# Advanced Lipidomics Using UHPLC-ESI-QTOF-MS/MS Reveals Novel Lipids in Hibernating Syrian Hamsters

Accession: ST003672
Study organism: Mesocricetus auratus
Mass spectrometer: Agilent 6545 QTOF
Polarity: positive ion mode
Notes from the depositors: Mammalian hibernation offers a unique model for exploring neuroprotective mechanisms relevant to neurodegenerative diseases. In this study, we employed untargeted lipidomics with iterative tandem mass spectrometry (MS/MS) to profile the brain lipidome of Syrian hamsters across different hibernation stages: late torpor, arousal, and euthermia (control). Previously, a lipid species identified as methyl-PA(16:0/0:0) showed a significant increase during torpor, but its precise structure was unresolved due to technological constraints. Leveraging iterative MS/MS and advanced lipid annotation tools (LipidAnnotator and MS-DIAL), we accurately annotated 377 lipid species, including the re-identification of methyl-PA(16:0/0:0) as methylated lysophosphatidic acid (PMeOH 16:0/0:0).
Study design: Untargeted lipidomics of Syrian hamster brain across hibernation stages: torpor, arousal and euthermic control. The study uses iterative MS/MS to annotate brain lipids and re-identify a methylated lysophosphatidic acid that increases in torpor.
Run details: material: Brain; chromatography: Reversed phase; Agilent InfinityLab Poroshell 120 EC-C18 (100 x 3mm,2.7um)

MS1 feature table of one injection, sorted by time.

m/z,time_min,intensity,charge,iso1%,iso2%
868.663,12.23,2.3e3,1,57,-
795.632,12.25,3.4e3,1,51,-
864.690,12.25,2.8e3,1,55,-
815.704,12.26,5.3e3,1,63,23
1088.836,12.26,4.7e3,1,58,-
878.816,12.26,2.7e3,1,67,-
1030.783,12.26,2.6e3,1,55,-
836.695,12.29,1.1e4,1,50,17
814.713,12.29,5.6e3,-,-,-
872.766,12.29,3.0e3,1,53,15
844.679,12.30,6.9e3,1,58,17
870.694,12.30,3.0e3,1,68,21
628.374,12.31,3.2e3,1,45,12
708.697,12.32,7.5e3,1,54,12
1095.323,12.32,6.7e3,1,107,102
1055.297,12.32,2.2e3,1,88,75
720.697,12.35,2.7e3,1,43,19
694.682,12.36,2.9e3,1,57,18
786.637,12.39,4.0e3,1,54,18
673.573,12.44,2.3e3,1,42,14
1169.342,12.46,6.3e3,1,103,103
906.848,12.47,3.8e3,1,60,17
582.582,12.50,9.1e3,1,45,11
637.624,12.50,2.6e3,-,-,-
708.697,12.51,4.6e3,1,46,-
773.643,12.55,8.1e3,1,41,15
1243.361,12.58,4.8e3,1,122,-
757.650,12.61,9.9e4,1,43,11
699.596,12.61,1.2e4,1,44,13
721.577,12.61,3.7e3,1,44,16
934.880,12.70,2.2e3,1,70,26
1317.378,12.71,4.0e3,1,127,-
853.682,12.77,1.1e4,1,60,19
665.655,12.82,2.2e3,1,47,16
1391.398,12.86,2.8e3,1,136,-
130.159,12.91,3.6e3,-,-,-
883.734,12.91,2.3e3,1,57,19
911.766,13.24,3.0e3,1,61,22
921.750,13.29,1.7e5,1,65,17
880.722,13.29,1.9e4,1,60,21
863.694,13.29,7.2e3,1,66,19
885.676,13.29,6.1e3,1,71,22
901.650,13.29,2.8e3,1,67,29
847.749,13.46,2.2e3,1,55,-
939.800,13.49,2.3e3,1,66,-
809.734,13.58,4.9e3,1,47,16
768.708,13.58,2.3e3,-,-,-
835.749,13.62,3.8e3,1,48,-
861.765,13.68,3.8e3,1,58,-
823.749,13.78,4.7e3,1,58,-
849.765,13.86,3.0e3,1,57,-
875.781,13.88,2.5e3,1,70,-
989.806,13.90,3.4e3,1,63,29
837.765,14.04,9.3e3,1,64,17
796.739,14.05,3.8e3,1,52,-
941.827,14.07,2.5e3,1,66,26
863.781,14.09,4.6e3,1,55,-
889.796,14.10,3.6e3,1,70,22
402.357,14.12,2.8e3,-,-,-
877.796,14.27,2.4e3,-,-,-
851.781,14.29,7.4e3,1,51,21
810.754,14.29,2.7e3,1,54,17
138.128,14.36,2.7e3,-,-,-
127.123,14.54,4.4e3,1,12,-
944.847,14.55,3.6e3,1,35,11
943.844,14.57,5.7e3,-,-,-
917.828,14.57,4.9e3,1,61,19
891.813,14.57,4.6e3,1,50,20
865.797,14.59,1.4e4,1,56,18
824.770,14.59,4.3e3,1,58,-
111.092,14.61,8.4e3,-,-,-
110.096,14.79,3.1e3,-,-,-
879.812,14.91,2.8e3,-,-,-
113.107,15.14,7.6e3,-,-,-
213.009,15.18,3.0e3,-,-,-
852.801,15.25,2.2e3,1,61,21
893.828,15.25,5.6e3,1,58,21
304.300,15.79,4.2e3,-,-,-
921.859,16.04,6.2e3,1,64,-
880.832,16.05,2.4e3,-,-,-
482.405,16.06,2.4e3,-,-,-
103.131,16.36,2.5e3,-,-,-
142.123,16.66,3.4e3,-,-,-
170.154,16.67,5.5e3,-,-,-
139.123,16.67,6.0e3,-,-,-
125.107,16.75,1.1e4,-,-,-
116.144,16.90,2.4e3,-,-,-
949.891,16.95,7.7e3,1,60,20
156.138,16.96,2.9e3,-,-,-
908.864,16.96,2.5e3,1,63,26
922.010,17.39,7.7e3,-,-,-
241.003,17.95,4.7e3,-,-,-
104.992,17.96,2.2e3,-,-,-
268.999,17.96,3.6e3,-,-,-
102.128,17.98,2.8e4,-,-,-
164.921,18.02,2.4e3,-,-,-
157.108,18.32,3.4e3,-,-,-
721.506,18.32,2.9e3,-,-,-
